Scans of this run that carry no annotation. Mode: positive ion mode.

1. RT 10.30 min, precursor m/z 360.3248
> 50 %: 90.9771
15–50 %: 158.9643 226.9514
4–15 %: 209.0797 255.1226

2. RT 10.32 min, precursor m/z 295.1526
> 50 %: 90.9772
15–50 %: 158.9645
4–15 %: 125.0198 179.0683 195.1007 226.9499 235.0931 237.1102 238.1161 295.1514

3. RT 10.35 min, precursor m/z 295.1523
> 50 %: 90.9769
15–50 %: 158.9644 179.0686 237.1096
4–15 %: 165.0536 180.0691 195.0974 221.1160 223.0937 226.9497 235.0954 235.1311

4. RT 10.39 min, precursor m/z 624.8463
> 50 %: 622.0275
15–50 %: 158.9652 216.9233 226.9511 623.0293
4–15 %: 90.9765 200.9531 218.9201 477.9896 540.0029
≤ 4 %: 227.9572 413.9778 455.9903 558.0125

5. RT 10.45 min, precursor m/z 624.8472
> 50 %: 226.9516 622.0274
15–50 %: 158.9642 200.9535 216.9230
4–15 %: 80.9472 90.9768 218.9196 477.9921 540.0052 558.0166 623.0312
≤ 4 %: 352.8991 541.0168

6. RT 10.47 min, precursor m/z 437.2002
> 50 %: 121.0614 123.0410 162.9977 184.8885 193.0822 209.0768 223.0930 251.1286 277.1405 301.1743 379.1697 435.1884 435.3078
15–50 %: 107.9678

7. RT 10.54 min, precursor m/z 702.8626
> 50 %: 226.9517
15–50 %: 158.9641
4–15 %: 90.9775 200.9502 216.9228 294.9413 362.9257 430.9155
≤ 4 %: 227.9559 672.3856

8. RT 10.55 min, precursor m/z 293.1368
> 50 %: 90.9770
15–50 %: 158.9643
4–15 %: 179.0696 235.0956 237.1098
≤ 4 %: 121.0619 217.0896 235.1285 293.1356

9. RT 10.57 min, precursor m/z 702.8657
> 50 %: 226.9522
15–50 %: 158.9645 362.9283
4–15 %: 90.9781 294.9393
≤ 4 %: 200.9525 216.9237 227.9556 295.9410 430.9147

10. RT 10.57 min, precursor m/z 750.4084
> 50 %: 709.3813 711.3812
15–50 %: 710.3850 712.3835
4–15 %: 216.9248 226.9523 713.3862
≤ 4 %: 200.9522

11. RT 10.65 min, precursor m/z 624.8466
> 50 %: 226.9514 622.0270
15–50 %: 158.9641 216.9224
4–15 %: 90.9775 200.9506 209.0798 218.9199 227.9546 352.8983 393.9685 540.0051 623.0327
≤ 4 %: 477.9917

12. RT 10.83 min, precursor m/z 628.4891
> 50 %: 158.9644 226.9526 560.5013
15–50 %: 90.9774 181.0824 200.9526 216.9224 218.9212 561.5068
4–15 %: 123.0426 162.9975 193.0835 195.1023 209.0781

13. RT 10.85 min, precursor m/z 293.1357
> 50 %: 90.9770
15–50 %: 158.9636
4–15 %: 179.0635 235.0980 235.1326 237.1099 291.1185 291.1539 293.1372
≤ 4 %: 226.9530

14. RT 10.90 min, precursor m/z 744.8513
> 50 %: 200.9531 226.9512 336.9288
15–50 %: 216.9220 404.9148
4–15 %: 158.9629 163.0739 181.0852 218.9205 268.9414 352.8939 362.9257 472.9021 709.3787

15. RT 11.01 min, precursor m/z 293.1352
> 50 %: 90.9771
15–50 %: 158.9639
4–15 %: 123.0414 179.0680 226.9491 237.1102 291.1589
≤ 4 %: 123.0812 235.0905 235.1340

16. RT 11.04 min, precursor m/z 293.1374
> 50 %: 90.9772
15–50 %: 158.9640
4–15 %: 179.0672 226.9528 235.0926 237.1124
≤ 4 %: 205.0851 233.0775 291.1521

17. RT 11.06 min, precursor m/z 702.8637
> 50 %: 226.9520
15–50 %: 158.9645 362.9267
4–15 %: 90.9777 294.9405 430.9153
≤ 4 %: 227.9566

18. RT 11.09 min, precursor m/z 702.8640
> 50 %: 226.9521
15–50 %: 158.9641 362.9275
4–15 %: 90.9770 294.9403 430.9167
≤ 4 %: 227.9542

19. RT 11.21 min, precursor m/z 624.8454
> 50 %: 226.9515 622.0284
15–50 %: 90.9771 158.9645 200.9529 216.9222 218.9193 623.0289
4–15 %: 123.0408 175.0336 181.0828 209.0780 352.9005 540.0055

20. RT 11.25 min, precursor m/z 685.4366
> 50 %: 685.4365

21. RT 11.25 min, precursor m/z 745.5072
> 50 %: 83.0614
15–50 %: 200.9532 226.9514 336.9262 685.4356 686.4451
4–15 %: 90.9762 158.9642 181.0839 270.9784 362.9252 404.9150 687.4371 709.3783

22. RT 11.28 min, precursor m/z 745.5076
> 50 %: 200.9530 226.9516
15–50 %: 83.0606 158.9637 336.9272 404.9141 709.3753
4–15 %: 90.9765 216.9243 270.9773 362.9290 472.9017 685.4374 686.4457

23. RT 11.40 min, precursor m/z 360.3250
> 50 %: 90.9768 158.9641
15–50 %: 226.9529
4–15 %: 222.9735
≤ 4 %: 165.0524 303.1154

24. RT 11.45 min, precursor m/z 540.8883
> 50 %: 200.9518 282.2802
15–50 %: 226.9515 283.2819
4–15 %: 90.9769 123.0424 158.9641 205.0462 209.0770 256.2630 281.2923 284.2905 299.3052 311.2931

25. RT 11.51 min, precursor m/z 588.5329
> 50 %: 588.5309
15–50 %: 158.9654
4–15 %: 90.9772 123.0432 137.0588 195.0998 197.0773 200.9527 216.9213 226.9515 267.1202 315.1900
≤ 4 %: 132.9873 181.0828

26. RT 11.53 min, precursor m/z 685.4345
> 50 %: 685.4337
15–50 %: 615.4937 616.5015
4–15 %: 90.9781 158.9639 226.9509
≤ 4 %: 123.0415 193.0822 200.9506 216.9252 293.1368 614.5546 617.4964 683.4250

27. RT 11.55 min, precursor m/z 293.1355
> 50 %: 90.9767
15–50 %: 158.9641
4–15 %: 179.0683 195.0983 226.9514 237.1126
≤ 4 %: 235.0927 235.1295 236.0939 291.1591 293.1353

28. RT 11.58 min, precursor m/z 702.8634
> 50 %: 226.9518
15–50 %: 158.9647 362.9253
4–15 %: 90.9767 294.9367 430.9129
≤ 4 %: 227.9554

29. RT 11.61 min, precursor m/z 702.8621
> 50 %: 226.9516
15–50 %: 158.9644 362.9258
4–15 %: 90.9769 294.9379 430.9126
≤ 4 %: 123.0419 227.9552

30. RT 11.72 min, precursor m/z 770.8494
> 50 %: 226.9518
15–50 %: 158.9643 362.9253
4–15 %: 294.9406 430.9172
≤ 4 %: 90.9773 227.9548 298.9738 363.9320 498.9051

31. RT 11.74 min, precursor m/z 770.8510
> 50 %: 226.9515
15–50 %: 158.9644 362.9265
4–15 %: 90.9774 227.9550 294.9375 430.9122
≤ 4 %: 298.9723 498.9037

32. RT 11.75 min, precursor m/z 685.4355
> 50 %: 685.4350
15–50 %: 226.9502
4–15 %: 90.9760 123.0420 158.9655 181.0818 200.9534 216.9232 218.9204 237.1077 683.6232
≤ 4 %: 195.0962 253.1054 683.5315

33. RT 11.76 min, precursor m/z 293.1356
> 50 %: 90.9773
15–50 %: 158.9637
4–15 %: 179.0688 195.1016 235.0946 235.1302 237.1085 293.1349
≤ 4 %: 179.1051 223.0974 226.9502 274.2035 291.1198

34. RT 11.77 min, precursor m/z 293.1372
> 50 %: 90.9772
15–50 %: 158.9648
4–15 %: 123.0438 179.0701 226.9535 235.0928 237.1107 293.1381
≤ 4 %: 291.1546

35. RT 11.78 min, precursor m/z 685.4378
> 50 %: 685.4348
15–50 %: 158.9652 226.9522
4–15 %: 181.0843 193.0861 197.0776 200.9512 216.9230 336.9295 362.9284
≤ 4 %: 123.0417 163.0732 218.9192 683.6328

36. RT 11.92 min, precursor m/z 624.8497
> 50 %: 226.9524 622.0302
15–50 %: 158.9653 200.9539 216.9222
4–15 %: 90.9773 123.0412 209.0803 218.9210 352.8990 540.0091 541.0067 558.0117 623.0337

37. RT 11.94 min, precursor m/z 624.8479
> 50 %: 226.9511 622.0286
15–50 %: 158.9647 200.9524 216.9234 623.0320
4–15 %: 90.9762 123.0415 137.0561 218.9210 336.9261 352.8988 354.8972 540.0062

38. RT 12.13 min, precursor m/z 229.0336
> 50 %: 162.9929 164.9911 172.9884
15–50 %: 174.9868
4–15 %: 144.9823 146.9806 163.9957
≤ 4 %: 165.9933 173.9902 227.0342 229.0335

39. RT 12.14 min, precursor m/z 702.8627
> 50 %: 226.9517
15–50 %: 158.9641 362.9265
4–15 %: 90.9769 294.9398 430.9149
≤ 4 %: 227.9552

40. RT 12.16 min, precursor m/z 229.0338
> 50 %: 162.9929 164.9910 172.9884
15–50 %: 174.9862
4–15 %: 90.9773 144.9816 146.9804 163.9962
≤ 4 %: 165.9964 173.9894 227.0354

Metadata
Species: Mus musculus
MS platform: maXis
Preparation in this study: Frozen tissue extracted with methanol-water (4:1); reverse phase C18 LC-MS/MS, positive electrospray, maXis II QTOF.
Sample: extract: methanol-water (4:1); latitude and longitude as deposited: 32.88 N, 117.23 W; material: colon; method: C18 reverse phase, ESI positive, maXis II; treatment: gavage of labeled Tyr-CA; medium: normal chow; sex: male
Title: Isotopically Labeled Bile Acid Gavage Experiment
